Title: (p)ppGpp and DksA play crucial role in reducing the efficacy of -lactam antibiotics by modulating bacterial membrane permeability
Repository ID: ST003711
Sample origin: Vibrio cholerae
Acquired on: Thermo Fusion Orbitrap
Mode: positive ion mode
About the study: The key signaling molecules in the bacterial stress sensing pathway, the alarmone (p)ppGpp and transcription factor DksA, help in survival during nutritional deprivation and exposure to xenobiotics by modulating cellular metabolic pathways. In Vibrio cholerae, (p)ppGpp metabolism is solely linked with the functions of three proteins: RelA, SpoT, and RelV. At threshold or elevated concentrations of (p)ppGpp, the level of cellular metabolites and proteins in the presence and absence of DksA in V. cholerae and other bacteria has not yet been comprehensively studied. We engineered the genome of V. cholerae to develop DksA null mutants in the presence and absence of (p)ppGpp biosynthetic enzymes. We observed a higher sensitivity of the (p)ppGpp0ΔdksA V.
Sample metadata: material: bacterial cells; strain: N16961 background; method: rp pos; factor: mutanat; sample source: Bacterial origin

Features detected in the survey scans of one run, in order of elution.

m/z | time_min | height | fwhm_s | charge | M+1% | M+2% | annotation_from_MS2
369.2976 | 10.03 | 1.1e5 | 7 | 1 | 23 | - |
326.3782 | 10.03 | 1.1e5 | 7 | - | - | - |
479.3943 | 10.03 | 8.5e4 | 9 | - | - | - |
523.4207 | 10.03 | 8.0e4 | 9 | - | - | - |
391.3419 | 10.03 | 6.9e4 | 9 | - | - | - |
408.3685 | 10.03 | 6.2e4 | 9 | - | - | - |
567.4469 | 10.03 | 5.9e4 | 9 | 1 | 33 | - |
611.4730 | 10.03 | 5.4e4 | 9 | - | - | - |
381.2612 | 10.03 | 4.2e4 | 7 | - | - | - |
193.1587 | 10.06 | 2.8e5 | 12 | 1 | 13 | - | C13H21O+
501.3762 | 10.06 | 2.0e5 | 9 | 1 | 29 | - |
496.4208 | 10.06 | 1.4e5 | 9 | 1 | 29 | - |
79.0214 | 10.06 | 1.3e5 | 302 | - | - | - |
769.4991 | 10.06 | 1.2e5 | 52 | - | - | - | C40H75O10P [M+Na]+
215.1406 | 10.06 | 1.1e5 | 12 | 1 | 13 | - |
452.3946 | 10.06 | 9.5e4 | 9 | - | - | - |
435.3682 | 10.06 | 6.6e4 | 9 | - | - | - |
759.4477 | 10.06 | 4.4e4 | 48 | 1 | 39 | - |
743.4833 | 10.09 | 5.8e5 | 59 | 1 | 44 | 11 | C38H73O10P [M+Na]+
721.5013 | 10.09 | 3.9e5 | 61 | 1 | 43 | 10 | C38H73O10P [M+H]+
575.5034 | 10.09 | 1.5e5 | 59 | 1 | 42 | - |
249.1850 | 10.09 | 1.1e5 | 7 | - | - | - |
591.4960 | 10.09 | 1.1e5 | 57 | - | - | - |
741.4678 | 10.09 | 1.1e5 | 50 | 1 | 40 | - | C38H71O10P [M+Na]+
719.4867 | 10.09 | 6.7e4 | 53 | - | - | - |
424.2459 | 10.09 | 6.6e4 | 11 | - | - | - |
288.2533 | 10.09 | 6.6e4 | 5 | - | - | - |
219.1743 | 10.09 | 4.6e4 | 9 | - | - | - |
284.3312 | 10.12 | 2.0e5 | 9 | 1 | 17 | - |
337.2349 | 10.12 | 1.6e5 | 7 | 1 | 20 | - |
332.2795 | 10.12 | 7.1e4 | 7 | - | - | - |
269.2114 | 10.12 | 4.0e4 | 11 | - | - | - |
298.2741 | 10.15 | 4.8e5 | 5 | - | - | - | C18H36NO2+
200.2009 | 10.15 | 3.7e5 | 7 | - | - | - |
299.3059 | 10.15 | 6.2e4 | 7 | - | - | - |
281.1722 | 10.15 | 5.1e4 | 18 | - | - | - |
340.3574 | 10.15 | 4.5e4 | 18 | 1 | 21 | - |
242.2478 | 10.15 | 4.1e4 | 7 | - | - | - |
298.3105 | 10.18 | 4.8e5 | 9 | 1 | 21 | - |
304.2999 | 10.18 | 3.9e5 | 11 | 1 | 23 | - |
242.2842 | 10.18 | 3.2e5 | 7 | - | - | - | C16H36N+
267.1720 | 10.18 | 1.3e5 | 7 | - | - | - | C12H27O4P [M+H]+
289.1539 | 10.18 | 9.9e4 | 5 | - | - | - |
320.2924 | 10.18 | 6.7e4 | 11 | - | - | - |
402.3578 | 10.18 | 4.4e4 | 5 | - | - | - |
634.4442 | 10.21 | 7.3e4 | 28 | 1 | 37 | - |
728.4834 | 10.21 | 4.0e4 | 25 | 1 | 38 | - |
301.1412 | 10.24 | 2.0e6 | 7 | 1 | 17 | - |
279.1592 | 10.24 | 1.5e6 | 7 | 1 | 18 | - |
162.0761 | 10.24 | 3.0e5 | 114 | 1 | 8 | - | C6H12NO4+
360.3625 | 10.24 | 2.3e5 | 5 | - | - | - | C25H46N [M]+
149.0234 | 10.24 | 2.2e5 | 7 | - | - | - |
205.0859 | 10.24 | 1.6e5 | 7 | - | - | - | C12H13O3+
311.1264 | 10.24 | 1.6e5 | 7 | - | - | - |
579.2929 | 10.24 | 1.4e5 | 7 | - | - | - |
74.0966 | 10.24 | 1.1e5 | 149 | - | - | - |
80.0496 | 10.24 | 8.6e4 | 117 | - | - | - |
324.2170 | 10.24 | 5.6e4 | 7 | - | - | - |
521.4565 | 10.24 | 5.6e4 | 62 | - | - | - |
163.0390 | 10.24 | 4.2e4 | 7 | - | - | - |
412.3786 | 10.27 | 4.2e4 | 12 | - | - | - |
371.3269 | 10.30 | 6.6e5 | 5 | 1 | 22 | - | Myristamidopropyl betaine, C21H43N2O3 [M]+
706.5016 | 10.30 | 4.4e5 | 21 | 1 | 41 | 10 | C37H73NO9P+
738.5278 | 10.30 | 3.2e5 | 55 | 1 | 41 | 7 | PG 32:1, C38H73O10P [M+NH4]+
272.2220 | 10.30 | 3.2e5 | 7 | - | - | - |
764.5435 | 10.30 | 7.1e4 | 59 | 1 | 46 | 22 |
271.2268 | 10.30 | 6.0e4 | 9 | - | - | - |
293.2085 | 10.30 | 5.7e4 | 9 | - | - | - |
592.4995 | 10.30 | 4.5e4 | 55 | - | - | - |
285.2424 | 10.30 | 4.0e4 | 16 | - | - | - |
549.4878 | 10.33 | 7.9e5 | 62 | 1 | 38 | 7 | C35H65O4+
270.2791 | 10.33 | 2.2e5 | 9 | - | - | - | C17H36NO+
375.2870 | 10.33 | 4.0e4 | 9 | - | - | - |
321.1495 | 10.36 | 1.5e5 | 11 | 1 | 15 | - |
343.1315 | 10.36 | 1.3e5 | 11 | 1 | 14 | - |
271.1693 | 10.36 | 1.2e5 | 5 | - | - | - |
736.5121 | 10.36 | 5.8e4 | 57 | 1 | 45 | - |
228.1958 | 10.36 | 4.7e4 | 9 | - | - | - |
426.2616 | 10.39 | 7.0e5 | 7 | 1 | 21 | - |
586.5407 | 10.39 | 9.6e4 | 45 | 1 | 38 | 10 | DG 32:0, C35H68O5 [M+NH4]+
448.2435 | 10.39 | 5.8e4 | 5 | - | - | - |
475.2972 | 10.39 | 4.0e4 | 14 | 1 | 35 | - |
740.5196 | 10.45 | 1.1e5 | 43 | 1 | 49 | 11 |
529.3849 | 10.45 | 8.2e4 | 5 | - | - | - |
693.5143 | 10.45 | 5.9e4 | 32 | - | - | - |
221.1900 | 10.45 | 4.5e4 | 9 | - | - | - |
427.3782 | 10.45 | 4.2e4 | 20 | 1 | 30 | - |
315.1567 | 10.48 | 1.5e5 | 9 | - | - | - | C17H24NaO4+
293.1748 | 10.48 | 1.2e5 | 9 | 1 | 18 | - |
356.7418 | 10.48 | 6.3e4 | 41 | 2 | 51 | - |
312.3261 | 10.48 | 6.0e4 | 7 | - | - | - |
312.3625 | 10.48 | 4.5e4 | 9 | - | - | - |
378.7463 | 10.48 | 4.5e4 | 34 | 2 | 46 | - |
270.3156 | 10.51 | 4.8e5 | 5 | - | - | - | C18H40N+
205.1587 | 10.51 | 3.0e5 | 7 | 1 | 14 | - | C14H21O+
364.7307 | 10.51 | 1.3e5 | 45 | 2 | 42 | - |
466.5347 | 10.51 | 1.2e5 | 27 | 1 | 35 | 7 |
123.0805 | 10.51 | 7.3e4 | 5 | - | - | - |
704.4859 | 10.51 | 5.8e4 | 16 | 1 | 45 | - |
452.2773 | 10.54 | 3.4e6 | 9 | 1 | 23 | 3 | LPE 16:1, C21H42NO7P [M+H]+
384.3473 | 10.54 | 2.3e6 | 11 | 1 | 24 | 3 | C23H46NO3+
406.3293 | 10.54 | 8.1e5 | 11 | 1 | 24 | 3 |
338.3418 | 10.54 | 7.2e5 | 11 | 1 | 24 | 3 | C22H44NO+
474.2591 | 10.54 | 2.2e5 | 5 | 1 | 25 | - |
311.2582 | 10.54 | 9.5e4 | 14 | 1 | 24 | - | C19H35O3+
545.4162 | 10.54 | 6.4e4 | 11 | 1 | 33 | - |
281.2476 | 10.54 | 5.0e4 | 7 | - | - | - |
789.6689 | 10.54 | 5.0e4 | 7 | 1 | 62 | - |
429.4051 | 10.54 | 4.0e4 | 11 | - | - | - |
486.3789 | 10.57 | 2.6e5 | 5 | - | - | - | C27H52NO6+
286.3105 | 10.57 | 6.6e4 | 7 | - | - | - |
321.2399 | 10.57 | 6.3e4 | 11 | - | - | - |
712.4887 | 10.59 | 4.0e5 | 46 | 1 | 40 | 5 | C37H72NO8P [M+Na]+
543.4003 | 10.59 | 2.3e5 | 5 | - | - | - | C29H55N2O7+
563.2652 | 10.59 | 4.7e4 | 11 | 1 | 42 | - |
447.3468 | 10.59 | 4.2e4 | 14 | 1 | 32 | - |
718.5381 | 10.62 | 1.7e6 | 36 | 1 | 45 | 11 | PE 34:1, C39H76NO8P [M+H]+
744.5535 | 10.62 | 4.3e5 | 39 | 1 | 49 | 12 |
309.2036 | 10.62 | 2.7e5 | 7 | 1 | 19 | - |
716.5225 | 10.62 | 2.1e5 | 68 | 1 | 42 | - | PE 34:2, C39H74NO8P [M+H]+
335.1652 | 10.62 | 1.7e5 | 11 | 1 | 18 | - |
717.4678 | 10.62 | 1.4e5 | 64 | 1 | 41 | - | C36H71NaO10P+
357.1471 | 10.62 | 1.0e5 | 11 | 1 | 20 | - |
663.4542 | 10.62 | 6.6e4 | 36 | - | - | - |
287.2217 | 10.62 | 6.2e4 | 9 | - | - | - |
304.2482 | 10.62 | 5.0e4 | 7 | - | - | - |
690.5070 | 10.65 | 6.7e6 | 34 | 1 | 41 | 8 |
284.2948 | 10.65 | 4.5e5 | 7 | 1 | 20 | - |
293.2086 | 10.65 | 1.4e5 | 7 | - | - | - |
483.2719 | 10.65 | 7.7e4 | 7 | 1 | 30 | - |
505.2537 | 10.65 | 5.8e4 | 9 | - | - | - |
465.2612 | 10.65 | 4.3e4 | 7 | - | - | - |
259.2057 | 10.68 | 9.1e4 | 5 | - | - | - |
531.4077 | 10.68 | 4.7e4 | 14 | 1 | 35 | - |
676.4917 | 10.74 | 9.5e4 | 23 | 1 | 46 | 11 | PE 31:1, C36H70NO8P [M+H]+
438.5034 | 10.74 | 6.0e4 | 16 | 1 | 36 | - |
228.2322 | 10.74 | 5.3e4 | 7 | - | - | - |
364.2611 | 10.77 | 1.3e5 | 5 | - | - | - |
299.2581 | 10.77 | 6.2e4 | 11 | 1 | 22 | - |
371.2582 | 10.77 | 4.6e4 | 7 | - | - | - |
399.3582 | 10.80 | 9.9e5 | 7 | 1 | 25 | - |
710.4729 | 10.83 | 2.1e5 | 18 | 1 | 42 | - |
522.5973 | 10.83 | 1.2e5 | 44 | 1 | 40 | 8 | C36H76N+
283.2632 | 10.83 | 5.6e4 | 12 | 1 | 22 | - |
688.4915 | 10.86 | 6.1e6 | 18 | 1 | 40 | - |
686.4732 | 10.86 | 5.0e5 | 25 | 1 | 41 | - | C35H70NO8P [M+Na]+
363.7228 | 10.86 | 8.5e4 | 20 | 2 | 50 | - |
695.4649 | 10.86 | 4.3e4 | 16 | 2 | 77 | - |
355.7340 | 10.86 | 4.1e4 | 18 | 2 | 47 | - |
351.7229 | 10.89 | 2.5e5 | 25 | 2 | 45 | - |
634.4534 | 10.89 | 8.4e4 | 9 | 1 | 27 | - | C33H64NO10+
590.4263 | 10.89 | 7.9e4 | 9 | 1 | 35 | - |
359.7471 | 10.89 | 7.3e4 | 25 | 2 | 47 | - |
639.4085 | 10.89 | 7.2e4 | 9 | 1 | 34 | - |
551.3555 | 10.89 | 7.2e4 | 9 | - | - | - |
507.3294 | 10.89 | 6.7e4 | 9 | - | - | - |
678.4797 | 10.89 | 6.4e4 | 9 | 1 | 44 | - |
463.3031 | 10.89 | 6.4e4 | 9 | - | - | - |
328.2847 | 10.89 | 5.1e4 | 9 | - | - | - |
419.2769 | 10.89 | 5.0e4 | 7 | - | - | - |
683.4342 | 10.89 | 4.5e4 | 9 | 1 | 43 | - |
727.4613 | 10.89 | 4.4e4 | 9 | 1 | 46 | - |
458.3477 | 10.89 | 4.3e4 | 7 | - | - | - |
366.3731 | 10.89 | 4.2e4 | 11 | 1 | 22 | - |
766.5322 | 10.89 | 4.2e4 | 9 | 1 | 38 | - |
664.4916 | 10.92 | 1.6e7 | 21 | 1 | 39 | 9 | PE 30:0, C35H70NO8P [M+H]+
546.4004 | 10.92 | 6.9e4 | 9 | 1 | 37 | - |
595.3825 | 10.92 | 6.0e4 | 9 | 1 | 44 | - |
502.3740 | 10.92 | 5.0e4 | 9 | - | - | - |
684.4572 | 10.98 | 8.4e4 | 20 | 1 | 43 | - |
683.4649 | 10.98 | 6.2e4 | 18 | 2 | 74 | - |
662.4762 | 11.01 | 2.8e6 | 16 | 1 | 39 | - |
256.2636 | 11.01 | 5.6e5 | 9 | 1 | 17 | - |
310.3105 | 11.01 | 1.7e5 | 9 | 1 | 24 | - |
694.5291 | 11.01 | 1.5e5 | 28 | - | - | - |
428.3372 | 11.01 | 9.0e4 | 7 | - | - | - |
349.1809 | 11.01 | 8.0e4 | 14 | 1 | 18 | - |
702.5074 | 11.01 | 6.8e4 | 23 | 1 | 41 | - |
649.4505 | 11.01 | 5.7e4 | 7 | 1 | 30 | - |
350.7151 | 11.01 | 4.6e4 | 20 | - | - | - |
450.3191 | 11.01 | 4.2e4 | 5 | - | - | - |
539.4157 | 11.01 | 4.1e4 | 7 | 1 | 37 | - |
480.3086 | 11.04 | 4.1e5 | 7 | 1 | 25 | - | LPE 18:1, C23H46NO7P [M+H]+
512.4159 | 11.04 | 1.6e5 | 9 | 1 | 29 | - | C26H58NO8+
496.3399 | 11.04 | 1.5e5 | 7 | 1 | 23 | - | LPC 16:0, C24H50NO7P [M+H]+
556.4421 | 11.04 | 1.3e5 | 7 | 1 | 32 | - |
517.3712 | 11.04 | 1.3e5 | 18 | - | - | - |
561.3974 | 11.04 | 1.1e5 | 9 | 1 | 30 | - |
600.4686 | 11.04 | 1.1e5 | 9 | 1 | 31 | - |
605.4236 | 11.04 | 8.5e4 | 9 | 1 | 28 | - |
644.4947 | 11.04 | 6.5e4 | 14 | 1 | 43 | - |
495.3894 | 11.04 | 5.7e4 | 7 | 1 | 28 | - |
336.3263 | 11.04 | 4.5e4 | 7 | - | - | - |
454.2931 | 11.07 | 8.7e6 | 7 | 1 | 23 | 3 | LPE 16:0, C21H44NO7P [M+H]+
476.2749 | 11.07 | 3.3e5 | 7 | - | - | - | LPE 16:0, C21H44NO7P [M+Na]+
436.2824 | 11.07 | 8.0e4 | 5 | - | - | - |
693.5261 | 11.10 | 6.3e5 | 28 | - | - | - |
640.6244 | 11.10 | 4.0e4 | 25 | 1 | 40 | - |
730.5379 | 11.13 | 3.8e5 | 21 | 1 | 43 | 15 | PE 35:2, C40H76NO8P [M+H]+
523.4721 | 11.13 | 3.7e5 | 66 | 1 | 35 | 7 | C33H64O5 [M+H-H2O]+
675.6760 | 11.13 | 1.2e5 | 7 | - | - | - |
704.5228 | 11.13 | 9.6e4 | 50 | 1 | 38 | - |
695.4857 | 11.13 | 8.4e4 | 23 | 1 | 40 | - |
584.5251 | 11.13 | 7.5e4 | 21 | 1 | 36 | - |
736.5119 | 11.13 | 7.5e4 | 21 | 1 | 43 | - |
589.4804 | 11.13 | 7.3e4 | 21 | 1 | 39 | - |
338.3419 | 11.16 | 5.1e6 | 9 | 1 | 24 | 3 | C22H44NO+
284.2949 | 11.16 | 1.8e6 | 14 | 1 | 20 | 1 | C18H38NO+
360.3238 | 11.16 | 5.1e5 | 9 | 1 | 23 | - |
385.2926 | 11.16 | 2.7e5 | 5 | 1 | 21 | - |
341.2663 | 11.16 | 2.1e5 | 7 | - | - | - |
547.4721 | 11.16 | 2.0e5 | 25 | 1 | 37 | - | C35H64O5 [M+H-H2O]+
363.3106 | 11.16 | 1.4e5 | 5 | - | - | - |
380.3371 | 11.16 | 1.3e5 | 5 | - | - | - |
319.2845 | 11.16 | 1.0e5 | 7 | - | - | - |
741.4677 | 11.16 | 1.0e5 | 20 | 1 | 45 | - |
416.3558 | 11.16 | 9.6e4 | 9 | 1 | 27 | - |
336.3110 | 11.16 | 8.8e4 | 11 | - | - | - |
712.5121 | 11.16 | 8.4e4 | 20 | 1 | 42 | 80 |
719.4862 | 11.16 | 7.6e4 | 27 | 1 | 50 | - |
551.4939 | 11.16 | 4.4e4 | 57 | - | - | - |
537.3948 | 11.19 | 3.0e5 | 25 | 1 | 33 | 5 |
429.3188 | 11.19 | 2.7e5 | 7 | 1 | 22 | - |
473.3450 | 11.19 | 1.9e5 | 7 | 1 | 26 | - |
468.3896 | 11.19 | 1.4e5 | 9 | 1 | 29 | - |
424.3634 | 11.19 | 1.3e5 | 7 | - | - | - |
451.3632 | 11.19 | 7.3e4 | 7 | 1 | 21 | - |
407.3371 | 11.19 | 7.2e4 | 7 | - | - | - |
480.3087 | 11.22 | 5.4e6 | 7 | 1 | 26 | 4 | LPE 18:1, C23H46NO7P [M+H]+
502.2905 | 11.22 | 2.1e5 | 7 | - | - | - | LPE 18:1, C23H46NO7P [M+Na]+
532.4395 | 11.25 | 3.3e5 | 43 | 1 | 35 | 5 |
515.4129 | 11.25 | 2.5e5 | 39 | 1 | 32 | 6 |
653.5827 | 11.25 | 4.0e4 | 20 | 1 | 45 | - |
660.4596 | 11.28 | 2.6e5 | 11 | 1 | 39 | - | PE 30:2, C35H66NO8P [M+H]+
487.3605 | 11.34 | 2.2e5 | 11 | 1 | 27 | 5 |
526.4313 | 11.34 | 2.1e5 | 11 | 1 | 31 | 5 | C27H60NO8+
482.4051 | 11.34 | 2.1e5 | 11 | 1 | 26 | - | C25H56NO7+
443.3343 | 11.34 | 2.0e5 | 11 | 1 | 29 | - |
531.3867 | 11.34 | 1.8e5 | 11 | 1 | 26 | - |
570.4576 | 11.34 | 1.6e5 | 11 | 1 | 32 | - | C29H64NO9+
438.3789 | 11.34 | 1.4e5 | 11 | 1 | 25 | - |
575.4129 | 11.34 | 1.3e5 | 11 | 1 | 32 | - |
614.4839 | 11.34 | 1.2e5 | 11 | 1 | 29 | - |
619.4389 | 11.34 | 9.7e4 | 11 | 1 | 30 | - |
399.3081 | 11.34 | 8.9e4 | 9 | 1 | 21 | - |
658.5105 | 11.34 | 8.5e4 | 11 | 1 | 31 | - |
394.3528 | 11.34 | 6.0e4 | 9 | - | - | - |
553.4309 | 11.34 | 5.8e4 | 11 | 1 | 27 | - |
377.3261 | 11.34 | 5.4e4 | 7 | - | - | - |
702.5344 | 11.34 | 4.1e4 | 11 | - | - | - |
663.4653 | 11.34 | 4.0e4 | 7 | - | - | - |
597.4576 | 11.34 | 4.0e4 | 11 | - | - | - |
465.3787 | 11.37 | 9.2e4 | 11 | 1 | 34 | - |
485.2874 | 11.37 | 8.9e4 | 7 | 1 | 26 | - |
509.4048 | 11.37 | 7.2e4 | 9 | 1 | 26 | - |
467.2769 | 11.37 | 6.2e4 | 9 | - | - | - |
421.3525 | 11.37 | 5.9e4 | 9 | 1 | 24 | - |
482.9538 | 11.37 | 5.0e4 | 55 | 2 | 73 | - |
291.1956 | 11.37 | 4.1e4 | 9 | - | - | - |
507.2696 | 11.37 | 4.1e4 | 9 | - | - | - |
690.5071 | 11.40 | 2.1e7 | 23 | 1 | 41 | 10 |
596.5978 | 11.40 | 1.5e6 | 27 | 1 | 43 | 8 | C38H78NO3+
427.3896 | 11.40 | 5.7e5 | 7 | 1 | 25 | - |
372.7167 | 11.40 | 6.7e4 | 23 | 2 | 44 | - |
712.4886 | 11.43 | 6.6e5 | 28 | 1 | 39 | - |
256.2635 | 11.43 | 2.4e5 | 7 | 1 | 16 | - | Palmitamide, C16H33NO [M+H]+
356.3524 | 11.43 | 1.5e5 | 9 | 1 | 23 | - | C22H46NO2+
410.4721 | 11.43 | 4.4e4 | 11 | 1 | 33 | - |
356.7418 | 11.45 | 1.6e5 | 25 | 2 | 49 | - |
379.3545 | 11.45 | 6.0e4 | 9 | 1 | 21 | - |
670.4682 | 11.48 | 5.9e4 | 11 | 1 | 47 | - |
701.4922 | 11.48 | 5.6e4 | 21 | 2 | 93 | - |
676.4929 | 11.48 | 5.5e4 | 25 | - | - | - |
748.5129 | 11.48 | 4.6e4 | 36 | 1 | 47 | - |
709.4801 | 11.51 | 1.7e5 | 23 | 2 | 80 | - |
494.3243 | 11.51 | 1.3e5 | 7 | 1 | 28 | - |
336.3262 | 11.51 | 8.1e4 | 9 | - | - | - | C22H42NO+
714.4945 | 11.51 | 5.6e4 | 29 | - | - | - |
663.4791 | 11.54 | 6.4e5 | 16 | 1 | 16 | - |
364.7307 | 11.54 | 5.7e5 | 30 | 2 | 39 | - |
87.0806 | 11.54 | 1.1e5 | 107 | - | - | - | C5H11O+
259.2057 | 11.54 | 8.8e4 | 14 | 1 | 19 | - |
166.9849 | 11.54 | 4.5e4 | 174 | - | - | - |
732.5172 | 11.57 | 9.4e4 | 18 | 1 | 41 | - | C39H75NO9P+
511.3033 | 11.57 | 7.1e4 | 9 | 1 | 28 | - |
493.2925 | 11.57 | 5.8e4 | 9 | 1 | 22 | - |
101.0962 | 11.60 | 1.6e5 | 82 | 1 | 8 | - |
350.7150 | 11.60 | 6.7e4 | 20 | 2 | 36 | - |
533.2852 | 11.60 | 4.3e4 | 9 | - | - | - |
339.1844 | 11.63 | 2.3e5 | 9 | 1 | 15 | - |
491.8430 | 11.63 | 1.4e5 | 7 | 2 | 52 | - |
228.2322 | 11.63 | 1.2e5 | 7 | - | - | - |
684.4582 | 11.63 | 6.3e4 | 16 | 1 | 41 | - |
293.1789 | 11.63 | 5.8e4 | 7 | - | - | - |
530.4317 | 11.63 | 4.9e4 | 9 | - | - | - |
549.4879 | 11.66 | 7.1e5 | 59 | 1 | 37 | - | C35H65O4+
718.5354 | 11.66 | 6.7e5 | 27 | 1 | 49 | 11 | PE 34:1, C39H76NO8P [M+H]+
743.4834 | 11.66 | 3.8e5 | 27 | - | - | - | C38H73O10P [M+Na]+
738.5277 | 11.66 | 2.3e5 | 25 | 1 | 43 | - | PG 32:1, C38H73O10P [M+NH4]+
591.4960 | 11.66 | 1.8e5 | 21 | 1 | 42 | 8 |
552.4136 | 11.66 | 9.9e4 | 9 | 1 | 34 | - |
547.4584 | 11.66 | 9.7e4 | 9 | 1 | 32 | - |
504.8508 | 11.66 | 7.3e4 | 9 | 2 | 69 | - |
521.4565 | 11.66 | 7.2e4 | 30 | 1 | 38 | - |
724.9769 | 11.66 | 4.3e4 | 27 | 2 | 70 | - |
353.2663 | 11.69 | 1.5e5 | 9 | - | - | - |
282.2792 | 11.69 | 1.1e5 | 9 | - | - | - |
722.4878 | 11.69 | 1.0e5 | 18 | 2 | 92 | - |
313.2738 | 11.69 | 6.2e4 | 55 | - | - | - |
391.2844 | 11.72 | 6.0e5 | 11 | 1 | 26 | 4 |
413.2663 | 11.72 | 3.9e5 | 11 | 1 | 26 | 3 |
551.5037 | 11.72 | 6.2e4 | 25 | 1 | 42 | - |
716.5228 | 11.75 | 6.6e6 | 21 | 1 | 45 | - | PE 34:2, C39H74NO8P [M+H]+
721.5012 | 11.75 | 3.1e5 | 30 | - | - | - | C38H73O10P [M+H]+
744.4868 | 11.75 | 1.6e5 | 25 | 1 | 21 | - |
577.5198 | 11.75 | 4.4e4 | 27 | 1 | 46 | - |
738.5044 | 11.78 | 4.4e5 | 21 | 1 | 43 | 9 | C39H74NO8P [M+Na]+
586.5406 | 11.78 | 1.4e5 | 20 | 1 | 38 | 9 | DG 32:0, C35H68O5 [M+NH4]+
735.4957 | 11.78 | 1.1e5 | 14 | 2 | 87 | - |
270.2792 | 11.78 | 7.2e4 | 12 | 1 | 17 | - |
737.9849 | 11.78 | 5.3e4 | 18 | 2 | 77 | - |
584.4732 | 11.78 | 4.1e4 | 11 | 1 | 39 | - |
377.7385 | 11.81 | 7.3e5 | 18 | 2 | 46 | - |
369.7497 | 11.81 | 1.1e5 | 18 | 2 | 55 | - |
575.5034 | 11.81 | 1.0e5 | 25 | 1 | 43 | - |
457.3500 | 11.81 | 7.6e4 | 11 | 1 | 25 | - |
769.4992 | 11.81 | 5.6e4 | 21 | 1 | 46 | - |
378.7467 | 11.81 | 5.6e4 | 23 | 2 | 56 | - |
501.3763 | 11.81 | 5.1e4 | 11 | 1 | 30 | - |
496.4208 | 11.81 | 5.0e4 | 11 | 1 | 30 | - |
540.4471 | 11.81 | 4.8e4 | 9 | 1 | 33 | - |
340.3575 | 11.81 | 4.0e4 | 12 | 1 | 24 | - |
759.4476 | 11.84 | 1.3e5 | 20 | 1 | 44 | 12 |
747.5171 | 11.84 | 5.8e4 | 23 | - | - | - |
800.4748 | 11.84 | 4.6e4 | 18 | 1 | 32 | - |
101.0085 | 11.90 | 4.4e4 | 85 | - | - | - |
120.9809 | 11.90 | 4.1e4 | 44 | - | - | - |
398.2416 | 11.93 | 5.3e4 | 9 | 1 | 20 | - |
149.0122 | 11.96 | 4.3e5 | 44 | - | - | - |
116.9861 | 11.99 | 9.9e5 | 44 | 1 | 3 | 1 |
101.0033 | 11.99 | 6.9e4 | 44 | 1 | 8 | 24 |
134.9966 | 12.02 | 4.2e5 | 46 | - | - | - |
133.0347 | 12.02 | 2.1e5 | 85 | 1 | 4 | 15 |
298.2434 | 12.02 | 7.1e4 | 73 | 1 | 9 | - |
84.9599 | 12.05 | 3.9e5 | 48 | 1 | 1 | - |
283.2244 | 12.05 | 2.0e5 | 80 | - | - | - | C15H32NaO3+
301.1687 | 12.05 | 1.2e5 | 43 | 1 | 16 | - |
102.9704 | 12.05 | 1.1e5 | 44 | - | - | - |
184.0581 | 12.05 | 4.0e4 | 36 | - | - | - |
162.9914 | 12.08 | 7.5e4 | 29 | - | - | - |
140.9525 | 12.08 | 6.8e4 | 36 | - | - | - |
297.2401 | 12.11 | 3.7e5 | 78 | - | - | - |
162.9914 | 12.17 | 7.1e4 | 7 | - | - | - |
221.1536 | 12.17 | 4.3e4 | 25 | - | - | - | C14H21O2+
127.0347 | 12.29 | 7.9e4 | 41 | - | - | - |
155.0295 | 12.31 | 6.0e4 | 35 | - | - | - |
80.0496 | 12.31 | 5.9e4 | 28 | - | - | - |
153.0339 | 12.67 | 6.5e4 | 60 | - | - | - |
198.9849 | 12.76 | 5.4e4 | 91 | - | - | - |
181.0287 | 12.76 | 4.5e4 | 55 | - | - | - |
